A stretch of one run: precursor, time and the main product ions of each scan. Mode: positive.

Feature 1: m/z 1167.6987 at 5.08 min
large (>50%) at m/z 588.3345 / 602.3497.
medium (10-50%) at m/z 589.3375 / 603.3528.

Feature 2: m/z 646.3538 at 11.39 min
large (>50%) at m/z 646.3557.
medium (10-50%) at m/z 69.9394.
small (<10%) at m/z 69.9435 / 519.1321 / 613.5714.

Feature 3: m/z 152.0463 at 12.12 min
large (>50%) at m/z 111.0196.
medium (10-50%) at m/z 78.9986 / 88.0039 / 112.0173 / 115.9634.
small (<10%) at m/z 69.9932 / 89.0016 / 91.0084 / 117.9588 / 138.9794.

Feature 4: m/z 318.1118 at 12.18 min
large (>50%) at m/z 272.0799.
medium (10-50%) at m/z 254.0690 / 290.0904 / 295.0957 / 318.1120.
small (<10%) at m/z 236.0573 / 273.0833 / 277.0850 / 313.1064.

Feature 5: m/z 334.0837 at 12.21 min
large (>50%) at m/z 270.0417 / 288.0522 / 293.0576.
medium (10-50%) at m/z 158.9735 / 287.0552 / 311.0681 / 334.0840.
small (<10%) at m/z 176.9840 / 252.0307 / 269.0457 / 271.0449 / 289.0551 / 294.0604.

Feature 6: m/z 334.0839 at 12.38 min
large (>50%) at m/z 270.0416 / 288.0520 / 293.0574.
medium (10-50%) at m/z 158.9735 / 311.0679 / 334.0839.
small (<10%) at m/z 176.9840 / 252.0303 / 271.0443 / 289.0551 / 294.0607.

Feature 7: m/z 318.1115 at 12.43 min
large (>50%) at m/z 272.0798 / 272.8542.
medium (10-50%) at m/z 215.9011 / 244.8593 / 253.8801 / 254.0689 / 254.8435 / 267.8965 / 276.8965 / 290.0903 / 295.0961 / 295.8651.
small (<10%) at m/z 197.8904 / 198.8542 / 214.8952 / 225.8853 / 226.8493 / 235.8701 / 236.0576 / 266.9125 / 272.0441 / 273.0423 / 273.0825 / 277.0504 / 277.0865 / 277.8568 / 294.9072.

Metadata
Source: Alternaria
Instrument: Q Exactive
Study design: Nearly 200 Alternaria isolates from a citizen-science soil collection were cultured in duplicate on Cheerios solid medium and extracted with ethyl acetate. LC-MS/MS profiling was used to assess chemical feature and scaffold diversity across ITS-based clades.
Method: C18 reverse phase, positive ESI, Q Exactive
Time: 3 weeks
Material: fungal culture extract
Extract: ethyl acetate
Study: Chemical and Genetic Fungal Diversity
Tags: LCMS, ALTERNARIA
